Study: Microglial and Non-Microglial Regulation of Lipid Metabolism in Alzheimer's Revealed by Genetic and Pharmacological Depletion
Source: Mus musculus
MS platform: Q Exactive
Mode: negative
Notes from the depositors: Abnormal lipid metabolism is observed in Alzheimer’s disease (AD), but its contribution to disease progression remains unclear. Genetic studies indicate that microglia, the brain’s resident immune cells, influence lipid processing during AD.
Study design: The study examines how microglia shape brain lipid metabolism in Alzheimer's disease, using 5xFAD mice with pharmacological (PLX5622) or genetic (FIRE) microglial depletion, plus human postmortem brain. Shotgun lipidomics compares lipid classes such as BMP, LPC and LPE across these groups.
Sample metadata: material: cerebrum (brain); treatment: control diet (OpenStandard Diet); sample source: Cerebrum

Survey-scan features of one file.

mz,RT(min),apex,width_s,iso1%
727.508,3.26,8.9e4,3,67
808.548,3.26,8.7e4,3,-
913.528,3.26,8.7e4,3,-
722.512,3.26,8.4e4,3,-
557.309,3.26,8.3e4,3,41
675.940,3.26,8.2e4,3,65
862.606,3.26,8.0e4,3,78
703.192,3.26,8.0e4,3,-
718.464,3.26,7.5e4,3,59
860.939,3.26,7.4e4,3,-
764.522,3.26,7.4e4,3,-
728.558,3.26,7.3e4,3,-
700.525,3.26,7.2e4,6,-
984.823,3.26,7.0e4,3,-
976.782,3.26,6.9e4,3,-
564.279,3.26,6.6e4,3,33
807.549,3.26,6.6e4,3,-
553.279,3.26,6.3e4,3,-
991.914,3.26,6.2e4,3,-
960.933,3.26,6.2e4,7,-
795.442,3.26,6.0e4,3,-
808.665,3.26,5.9e4,4,-
830.533,3.26,5.9e4,4,-
569.308,3.26,5.6e4,3,-
830.590,3.26,5.4e4,3,-
593.407,3.26,5.4e4,2,-
599.319,3.26,5.3e4,3,-
929.133,3.26,5.2e4,3,-
655.309,3.26,5.2e4,3,-
790.936,3.26,5.1e4,3,-
655.550,3.26,5.0e4,4,-
861.547,3.26,5.0e4,3,-
852.573,3.26,5.0e4,4,-
617.330,3.26,4.8e4,3,-
855.499,3.26,4.7e4,4,-
934.940,3.26,4.6e4,3,-
876.585,3.26,4.6e4,5,-
871.532,3.26,4.6e4,4,-
685.515,3.26,4.5e4,3,-
793.435,3.26,4.4e4,7,-
623.466,3.26,4.4e4,3,-
647.463,3.26,4.2e4,3,-
664.426,3.26,4.1e4,3,-
758.496,3.26,4.1e4,3,-
585.311,3.26,3.9e4,3,-
968.941,3.26,3.9e4,7,-
596.470,3.26,3.8e4,3,-
870.620,3.26,3.8e4,9,-
743.541,3.26,3.5e4,4,-
617.355,3.26,3.5e4,3,-
594.289,3.26,3.4e4,3,-
593.492,3.26,3.3e4,4,-
586.323,3.26,3.3e4,7,-
686.855,3.26,3.2e4,7,-
637.445,3.26,3.0e4,4,-
908.639,3.26,2.8e4,3,-
756.380,3.27,2.6e5,3,39
887.476,3.27,2.5e5,3,60
632.328,3.27,1.9e5,3,27
865.500,3.27,1.7e5,3,48
906.632,3.27,1.7e5,3,-
688.390,3.27,1.6e5,3,35
863.563,3.27,1.5e5,3,45
832.548,3.27,1.5e5,3,-
806.495,3.27,1.4e5,3,46
748.986,3.27,1.4e5,2,75
737.492,3.27,1.4e5,7,66
642.944,3.27,1.4e5,3,-
958.918,3.27,1.4e5,3,-
759.464,3.27,1.4e5,3,40
703.403,3.27,1.3e5,3,44
769.500,3.27,1.2e5,3,-
772.526,3.27,1.2e5,3,-
684.539,3.27,1.2e5,3,46
724.483,3.27,1.1e5,3,66
808.512,3.27,1.0e5,3,-
732.480,3.27,1.0e5,3,-
820.511,3.27,1.0e5,3,-
809.515,3.27,9.6e4,3,-
917.486,3.27,9.6e4,3,-
735.476,3.27,9.5e4,3,113
879.498,3.27,9.4e4,3,-
773.491,3.27,9.3e4,3,86
804.516,3.27,9.2e4,3,-
699.495,3.27,8.7e4,3,-
825.930,3.27,8.6e4,3,-
842.589,3.27,8.5e4,3,-
651.133,3.27,8.3e4,3,-
720.857,3.27,8.3e4,3,-
782.432,3.27,8.1e4,3,-
925.923,3.27,8.1e4,3,-
591.476,3.27,7.9e4,3,45
875.927,3.27,7.5e4,3,-
564.342,3.27,7.4e4,3,43
997.826,3.27,7.1e4,2,78
860.589,3.27,7.0e4,3,-
844.605,3.27,6.8e4,3,-
937.803,3.27,6.6e4,4,-
567.273,3.27,6.4e4,3,-
665.438,3.27,6.4e4,3,-
744.553,3.27,6.4e4,4,-
729.455,3.27,6.3e4,4,-
802.558,3.27,6.3e4,3,-
623.571,3.27,6.2e4,3,41
573.328,3.27,6.2e4,3,-
723.477,3.27,6.2e4,3,-
759.977,3.27,6.1e4,8,-
995.125,3.27,6.0e4,3,-
942.924,3.27,5.9e4,3,-
716.522,3.27,5.9e4,4,46
703.299,3.27,5.8e4,3,-
794.566,3.27,5.8e4,3,-
550.518,3.27,5.6e4,3,-
856.929,3.27,5.6e4,3,-
798.644,3.27,5.5e4,4,53
812.443,3.27,5.5e4,3,-
607.471,3.27,5.4e4,3,-
809.935,3.27,5.2e4,3,-
730.546,3.27,5.2e4,3,-
785.551,3.27,5.2e4,4,-
733.413,3.27,5.1e4,3,-
854.495,3.27,5.0e4,3,-
565.518,3.27,5.0e4,3,-
809.612,3.27,4.9e4,3,-
610.450,3.27,4.7e4,3,-
784.484,3.27,4.7e4,3,-
893.619,3.27,4.5e4,4,-
567.949,3.27,4.4e4,7,-
809.572,3.27,4.3e4,4,-
575.465,3.27,4.3e4,3,-
876.621,3.27,4.2e4,4,-
939.090,3.27,4.2e4,2,-
957.128,3.27,4.2e4,3,-
639.461,3.27,4.1e4,3,-
571.350,3.27,4.0e4,3,-
589.460,3.27,3.9e4,3,-
734.971,3.27,3.8e4,5,-
680.954,3.27,3.6e4,3,-
580.961,3.27,3.5e4,3,-
711.475,3.27,3.5e4,3,-
902.852,3.27,3.2e4,3,-
826.677,3.27,3.2e4,8,-
973.123,3.27,2.5e4,3,-
727.545,3.28,8.4e4,3,-
660.552,3.28,4.7e4,8,-
632.328,3.32,2.2e5,4,24
688.390,3.32,2.0e5,4,-
674.483,3.32,1.6e5,4,19
806.495,3.32,1.4e5,4,58
749.492,3.32,1.1e5,3,125
801.403,3.32,1.1e5,3,-
735.476,3.32,1.0e5,4,-
860.939,3.32,9.8e4,4,-
809.515,3.32,9.7e4,4,-
699.494,3.32,9.6e4,4,46
913.528,3.32,8.8e4,4,52
742.385,3.32,8.7e4,3,-
764.522,3.32,8.5e4,4,60
917.486,3.32,8.4e4,4,-
660.387,3.32,7.8e4,3,-
695.462,3.32,6.8e4,4,-
553.278,3.32,6.8e4,4,-
772.484,3.32,5.9e4,8,-
719.467,3.32,5.9e4,4,-
742.537,3.32,5.8e4,4,-
690.943,3.32,5.6e4,4,-
868.948,3.32,5.4e4,3,-
565.518,3.32,5.2e4,3,-
683.499,3.32,5.0e4,8,-
758.531,3.32,5.0e4,3,67
569.308,3.32,4.9e4,5,-
809.612,3.32,4.8e4,2,-
593.448,3.32,4.6e4,4,-
774.497,3.32,4.5e4,7,-
652.137,3.32,4.1e4,7,-
614.463,3.32,3.9e4,6,-
889.482,3.32,3.9e4,4,-
708.935,3.32,3.4e4,5,-
845.538,3.32,3.3e4,3,-
596.469,3.32,3.1e4,4,-
750.542,3.33,2.7e5,4,41
904.616,3.33,2.6e5,4,47
726.542,3.33,1.9e5,4,48
792.934,3.33,1.4e5,4,-
886.604,3.33,1.4e5,4,54
659.945,3.33,1.2e5,4,-
724.484,3.33,1.1e5,4,84
736.484,3.33,1.1e5,4,95
659.548,3.33,1.1e5,4,-
650.401,3.33,1.1e5,4,-
775.933,3.33,9.9e4,4,-
784.548,3.33,9.0e4,4,-
776.558,3.33,8.8e4,4,-
860.589,3.33,8.5e4,4,-
744.552,3.33,8.4e4,4,41
644.385,3.33,8.2e4,4,-
749.530,3.33,8.1e4,4,-
892.616,3.33,8.1e4,8,-
802.558,3.33,8.0e4,4,-
861.547,3.33,8.0e4,4,43
725.936,3.33,7.6e4,4,-
600.511,3.33,7.5e4,5,-
679.359,3.33,7.4e4,3,-
795.442,3.33,7.4e4,5,43
844.605,3.33,7.0e4,5,-
957.786,3.33,7.0e4,4,-
979.130,3.33,6.9e4,4,-
720.516,3.33,6.8e4,5,-
665.438,3.33,6.7e4,4,-
805.519,3.33,6.7e4,7,-
794.568,3.33,6.5e4,3,-
983.811,3.33,6.1e4,4,-
550.519,3.33,6.0e4,4,-
856.508,3.33,6.0e4,3,-
733.413,3.33,6.0e4,4,-
782.495,3.33,5.9e4,4,-
856.568,3.33,5.6e4,4,-
800.542,3.33,5.5e4,5,-
913.579,3.33,5.3e4,8,-
623.571,3.33,5.3e4,4,-
821.515,3.33,5.3e4,5,-
974.552,3.33,5.2e4,4,-
562.518,3.33,5.2e4,5,-
567.534,3.33,5.0e4,4,-
768.544,3.33,4.9e4,4,-
713.493,3.33,4.9e4,5,-
617.355,3.33,4.8e4,3,-
655.419,3.33,4.7e4,4,-
585.487,3.33,4.5e4,3,-
843.592,3.33,4.5e4,4,-
572.430,3.33,4.5e4,3,-
626.949,3.33,4.5e4,4,-
723.978,3.33,4.5e4,4,-
587.502,3.33,4.3e4,3,-
647.463,3.33,4.2e4,4,-
874.606,3.33,4.1e4,12,-
779.576,3.33,4.1e4,8,-
800.931,3.33,3.8e4,3,-
818.532,3.33,3.8e4,6,-
830.590,3.33,3.7e4,4,-
907.532,3.33,3.5e4,13,-
880.569,3.33,3.4e4,6,-
819.516,3.33,3.3e4,3,-
897.209,3.33,3.3e4,5,-
643.289,3.33,3.3e4,5,-
613.301,3.33,3.2e4,7,-
621.450,3.33,3.1e4,26,-
927.934,3.33,3.1e4,4,-
603.249,3.33,3.0e4,6,-
795.515,3.33,3.0e4,8,-
824.543,3.34,2.7e5,4,46
878.601,3.34,2.5e5,4,51
953.837,3.34,2.5e5,4,-
865.499,3.34,2.4e5,4,37
592.404,3.34,2.3e5,4,25
816.574,3.34,2.2e5,4,-
878.495,3.34,2.2e5,4,-
906.632,3.34,2.2e5,4,57
992.921,3.34,2.0e5,4,22
881.516,3.34,1.8e5,4,-
863.563,3.34,1.7e5,4,55
909.547,3.34,1.7e5,4,59
709.369,3.34,1.6e5,3,-
759.464,3.34,1.6e5,4,-
892.928,3.34,1.5e5,4,-
916.849,3.34,1.5e5,4,-
832.547,3.34,1.5e5,4,61
761.492,3.34,1.5e5,3,-
941.803,3.34,1.5e5,2,58
808.512,3.34,1.5e5,4,-
564.534,3.34,1.4e5,4,38
559.951,3.34,1.4e5,4,-
814.559,3.34,1.4e5,4,-
772.526,3.34,1.4e5,4,-
642.944,3.34,1.4e5,4,-
773.530,3.34,1.3e5,4,-
769.500,3.34,1.3e5,4,-
684.539,3.34,1.3e5,4,50
692.940,3.34,1.3e5,4,-
820.511,3.34,1.3e5,4,164
797.531,3.34,1.3e5,4,61
578.273,3.34,1.2e5,4,32
738.501,3.34,1.2e5,3,83
609.948,3.34,1.2e5,4,-
651.133,3.34,1.2e5,4,-
742.938,3.34,1.1e5,4,-
808.547,3.34,1.1e5,4,63
750.498,3.34,1.1e5,4,94
862.605,3.34,1.0e5,3,-
794.545,3.34,1.0e5,3,48
972.832,3.34,1.0e5,4,-
925.923,3.34,1.0e5,4,-
958.918,3.34,1.0e5,4,-
938.830,3.34,9.7e4,2,-
908.922,3.34,9.5e4,4,-
861.231,3.34,9.3e4,4,60
806.546,3.34,9.2e4,5,-
663.422,3.34,9.0e4,4,-
728.558,3.34,9.0e4,4,-
808.568,3.34,8.9e4,4,-
722.512,3.34,8.9e4,4,-
739.379,3.34,8.7e4,3,-
576.952,3.34,8.5e4,5,-
842.588,3.34,8.2e4,4,136
789.476,3.34,8.2e4,4,70
759.938,3.34,8.1e4,2,-
564.342,3.34,7.8e4,4,-
747.978,3.34,7.7e4,5,-
975.919,3.34,7.6e4,3,-
776.507,3.34,7.4e4,4,-
611.094,3.34,7.4e4,2,-
608.283,3.34,7.1e4,4,-
754.573,3.34,6.7e4,4,-
942.924,3.34,6.2e4,4,-
773.993,3.34,6.0e4,4,-
752.847,3.34,5.8e4,4,-
768.528,3.34,5.5e4,4,-
936.936,3.34,5.2e4,4,-
664.346,3.34,5.1e4,4,-
739.169,3.34,5.0e4,5,111
624.952,3.34,5.0e4,4,-
623.466,3.34,4.9e4,4,-
940.827,3.34,4.8e4,3,-
584.949,3.34,4.7e4,2,-
643.445,3.34,4.7e4,4,-
711.365,3.34,4.7e4,7,-
691.526,3.34,4.5e4,8,-
617.945,3.34,4.4e4,3,-
941.919,3.34,4.4e4,4,-
623.296,3.34,4.1e4,7,-
974.828,3.34,4.0e4,5,-
970.936,3.34,4.0e4,3,-
660.446,3.34,3.9e4,4,-
989.088,3.34,3.9e4,4,-
809.935,3.34,3.9e4,4,-
571.350,3.34,3.9e4,4,-
580.337,3.34,3.8e4,2,-
821.854,3.34,3.8e4,7,-
968.843,3.34,3.7e4,4,-
767.936,3.34,3.4e4,4,-
598.359,3.35,9.9e4,4,41
704.406,3.35,6.6e4,4,-
567.273,3.35,4.6e4,4,-
615.376,3.35,3.4e4,3,-
816.856,3.35,2.4e4,2,-
974.784,3.38,1.8e5,2,-
834.580,3.38,1.5e5,3,-
943.538,3.38,1.3e5,4,-
581.513,3.38,7.0e4,2,-
573.328,3.38,3.6e4,2,-
589.460,3.38,2.6e4,3,-
770.951,3.38,2.4e4,3,-
730.459,3.38,2.2e4,6,-
834.568,3.41,5.7e4,4,-
584.950,3.44,3.8e4,2,-
954.840,3.44,2.7e4,5,-
590.950,3.44,2.6e4,3,-
756.935,3.44,2.3e4,3,-
626.444,3.44,2.0e4,3,-
876.934,3.44,1.9e4,5,-
750.542,3.46,2.7e5,4,40
632.328,3.46,2.7e5,3,35
816.574,3.46,2.6e5,4,51
688.390,3.46,2.5e5,2,41
878.601,3.46,2.5e5,4,51
824.542,3.46,2.5e5,5,59
643.382,3.46,2.4e5,3,29
865.499,3.46,2.2e5,3,46
992.921,3.46,2.2e5,3,-
878.495,3.46,2.2e5,4,68
723.495,3.46,2.2e5,3,46
943.538,3.46,2.1e5,3,48
909.547,3.46,2.0e5,5,47
881.516,3.46,2.0e5,3,-
564.534,3.46,2.0e5,3,37
926.931,3.46,1.9e5,3,17
948.838,3.46,1.9e5,5,16
832.547,3.46,1.9e5,3,54
749.993,3.46,1.9e5,4,58
916.849,3.46,1.8e5,4,23
703.402,3.46,1.7e5,3,-
721.335,3.46,1.7e5,2,-
684.539,3.46,1.7e5,4,-
808.547,3.46,1.7e5,4,-
759.463,3.46,1.6e5,3,43
592.947,3.46,1.6e5,6,-
732.479,3.46,1.5e5,3,-
598.359,3.46,1.5e5,4,-
773.530,3.46,1.3e5,4,-
797.531,3.46,1.3e5,5,73
650.401,3.46,1.3e5,3,-
826.938,3.46,1.2e5,4,-
763.508,3.46,1.2e5,4,-
792.935,3.46,1.2e5,4,-
782.432,3.46,1.2e5,4,-
973.548,3.46,1.2e5,3,67
727.507,3.46,1.2e5,3,52
801.403,3.46,1.2e5,4,-
997.824,3.46,1.2e5,4,62
699.494,3.46,1.1e5,3,-
